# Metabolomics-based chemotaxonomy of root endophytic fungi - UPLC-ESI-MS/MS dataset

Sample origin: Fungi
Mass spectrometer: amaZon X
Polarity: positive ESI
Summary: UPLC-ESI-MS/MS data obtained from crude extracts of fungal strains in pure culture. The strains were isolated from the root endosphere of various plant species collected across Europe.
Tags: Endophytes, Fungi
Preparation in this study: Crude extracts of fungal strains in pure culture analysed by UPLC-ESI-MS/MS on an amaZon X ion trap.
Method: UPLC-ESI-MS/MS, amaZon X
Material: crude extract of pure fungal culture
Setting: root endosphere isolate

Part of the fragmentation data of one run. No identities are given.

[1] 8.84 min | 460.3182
intense (50-100%): 426.285
moderate (15-50%): 427.290
faint (0-15%): 279.177; 286.132; 331.209; 357.260; 370.253; 384.115; 415.201; 423.222; 425.456; 428.284; 440.249; 441.284; 442.290; 443.249; 444.259

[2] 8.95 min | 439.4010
intense (50-100%): 161.110
moderate (15-50%): 279.207
faint (0-15%): 162.119; 243.198; 261.301; 280.271

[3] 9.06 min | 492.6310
intense (50-100%): 474.281
moderate (15-50%): 456.300; 475.255
faint (0-15%): 184.058; 232.128; 258.094; 276.077; 294.082; 318.221; 438.337; 457.316; 458.313; 476.269

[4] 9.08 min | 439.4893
intense (50-100%): 161.109
moderate (15-50%): 421.271
faint (0-15%): 162.113; 163.195; 227.132; 261.217; 279.171; 303.042; 339.195; 379.220; 393.215; 403.226; 404.263; 405.200; 420.286; 422.228; 423.213; 423.365

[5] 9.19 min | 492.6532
intense (50-100%): 474.272
moderate (15-50%): 456.295; 475.267
faint (0-15%): 184.048; 258.200; 276.144; 300.219; 318.100; 342.136; 360.160; 361.156; 402.196; 438.279; 455.225; 457.309; 458.325; 473.256; 476.277

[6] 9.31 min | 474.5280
intense (50-100%): 414.173; 456.285
moderate (15-50%): 415.193; 455.291; 457.276
faint (0-15%): 189.034; 276.122; 293.238; 300.142; 318.164; 335.210; 357.178; 374.014; 416.191; 427.167; 439.259; 440.198; 458.271

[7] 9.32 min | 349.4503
intense (50-100%): 331.179
moderate (15-50%): 189.087; 332.144
faint (0-15%): 190.117; 191.101; 201.172; 219.153; 229.080; 247.103; 333.192

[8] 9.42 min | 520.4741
intense (50-100%): 184.072; 502.307
moderate (15-50%): 503.283
faint (0-15%): 185.070; 504.290

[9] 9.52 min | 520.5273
intense (50-100%): 184.040; 502.284
moderate (15-50%): 503.319
faint (0-15%): 185.068; 217.147; 431.119; 480.116; 504.286

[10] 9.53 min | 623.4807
intense (50-100%): 423.121; 495.198; 551.149; 569.161
moderate (15-50%): 477.223; 552.084; 570.170; 604.960
faint (0-15%): 306.080; 351.063; 368.971; 424.121; 441.221; 478.007; 496.152; 573.954; 595.053; 607.082

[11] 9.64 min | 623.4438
intense (50-100%): 423.202; 569.224; 604.136; 605.041
moderate (15-50%): 369.116; 477.173; 496.290; 542.086; 551.173; 562.979; 573.973; 591.919; 595.073; 604.767; 605.346; 606.239; 607.032; 614.458

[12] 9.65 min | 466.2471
intense (50-100%): 325.273
moderate (15-50%): 326.231
faint (0-15%): 263.195; 281.100; 282.212; 298.156; 379.185; 403.149; 405.319; 406.281; 422.291; 423.218; 428.154; 446.295; 447.141; 448.150; 449.172; 463.076

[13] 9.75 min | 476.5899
intense (50-100%): 458.316
moderate (15-50%): 440.289; 459.268
faint (0-15%): 260.102; 441.308; 442.261; 460.293

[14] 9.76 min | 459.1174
intense (50-100%): 261.172
faint (0-15%): 161.098; 190.113; 216.106; 233.193; 234.096; 243.173; 259.186; 260.223; 262.181; 329.235; 387.053; 413.142; 439.185; 440.244; 440.342; 441.270; 442.258

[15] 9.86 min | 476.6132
intense (50-100%): 458.291
moderate (15-50%): 440.273; 459.265
faint (0-15%): 260.125; 337.218; 360.138; 361.137; 375.867; 383.332; 411.177; 439.294; 441.218; 442.269; 455.051; 457.298; 460.283; 467.245; 467.758

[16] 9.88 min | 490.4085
intense (50-100%): 454.295; 472.276
moderate (15-50%): 436.250; 455.303; 473.260
faint (0-15%): 230.092; 248.059; 256.109; 274.019; 292.086; 316.075; 342.255; 437.276; 456.285; 472.891; 474.259

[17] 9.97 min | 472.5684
intense (50-100%): 454.286
moderate (15-50%): 455.246
faint (0-15%): 248.059; 274.038; 316.164; 317.123; 342.102; 358.311; 456.247

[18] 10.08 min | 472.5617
intense (50-100%): 454.265
moderate (15-50%): 455.254
faint (0-15%): 274.077; 316.149; 317.148; 342.085; 343.178; 358.096; 436.238; 456.247

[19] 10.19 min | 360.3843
intense (50-100%): 342.175
moderate (15-50%): 175.203; 332.200; 343.178
faint (0-15%): 119.146; 130.124; 156.086; 163.137; 170.196; 176.196; 177.184; 186.086; 187.146; 205.238; 231.182; 276.168; 288.209; 333.209

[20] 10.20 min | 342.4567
intense (50-100%): 288.158; 300.114
moderate (15-50%): 213.165; 274.160; 283.089; 286.124; 289.143; 301.107
faint (0-15%): 156.068; 173.139; 187.212; 227.206; 246.090; 253.121; 272.118; 281.192; 284.127; 312.158

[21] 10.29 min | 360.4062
intense (50-100%): 342.174
moderate (15-50%): 175.193; 332.166; 343.149
faint (0-15%): 130.065; 156.095; 163.170; 170.069; 176.112; 177.165; 178.201; 186.080; 187.135; 205.211; 286.068; 318.207; 333.205; 344.138

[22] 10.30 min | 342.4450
intense (50-100%): 288.101; 300.109
moderate (15-50%): 130.088; 142.086; 187.121; 213.115; 255.124; 272.055; 283.120; 286.106; 289.089; 324.241
faint (0-15%): 170.087; 173.169; 227.169; 246.115; 269.202; 325.112

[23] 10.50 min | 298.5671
intense (50-100%): 109.055; 268.305; 279.002; 280.211
moderate (15-50%): 100.115; 113.067; 158.022; 161.053; 164.209; 199.084; 227.272; 237.116; 252.897; 268.053; 280.333; 281.054
faint (0-15%): 261.022; 276.770

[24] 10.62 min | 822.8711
intense (50-100%): 661.249; 662.227
moderate (15-50%): 384.183; 400.172; 561.208; 645.297; 646.222; 663.246
faint (0-15%): 266.154; 284.083; 385.139; 401.171; 402.148; 545.197; 546.164; 562.248; 563.301; 631.266

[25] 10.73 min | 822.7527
intense (50-100%): 764.309; 765.249
moderate (15-50%): 661.267
faint (0-15%): 266.129; 302.078; 400.159; 402.113; 561.212; 562.199; 563.236; 599.263; 600.277; 603.255; 604.219; 662.224; 663.280; 736.320; 766.253

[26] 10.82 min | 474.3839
intense (50-100%): 456.265
moderate (15-50%): 314.104; 438.295; 439.285; 457.236
faint (0-15%): 231.202; 258.101; 276.129; 287.198; 315.136; 316.090; 328.169; 332.076; 372.151; 440.196; 442.313; 455.271; 458.291

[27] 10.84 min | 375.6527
intense (50-100%): 249.129; 251.155
moderate (15-50%): 209.154; 223.156; 250.117; 252.162; 277.151
faint (0-15%): 157.104; 159.183; 207.102; 234.185; 235.137; 236.132; 263.138; 291.170; 292.183; 305.159; 346.189

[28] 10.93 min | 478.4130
intense (50-100%): 192.007; 354.083; 460.209
moderate (15-50%): 217.968; 247.037; 248.016; 270.027; 312.053; 336.069; 356.106; 461.214
faint (0-15%): 244.091; 259.963; 296.107; 298.086; 337.124; 338.088; 355.093

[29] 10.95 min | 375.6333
intense (50-100%): 249.136; 251.144
moderate (15-50%): 209.119; 223.095; 250.158; 252.171; 291.196; 315.192; 346.155; 356.189
faint (0-15%): 197.070; 221.180; 235.157; 263.178; 277.137; 305.228; 319.251; 347.281

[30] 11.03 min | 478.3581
intense (50-100%): 191.994; 217.984; 354.096; 460.273
moderate (15-50%): 247.020; 248.024; 270.004; 272.100; 286.044; 312.041; 314.089; 336.120; 337.035; 338.013; 355.087; 356.103; 458.292; 461.202
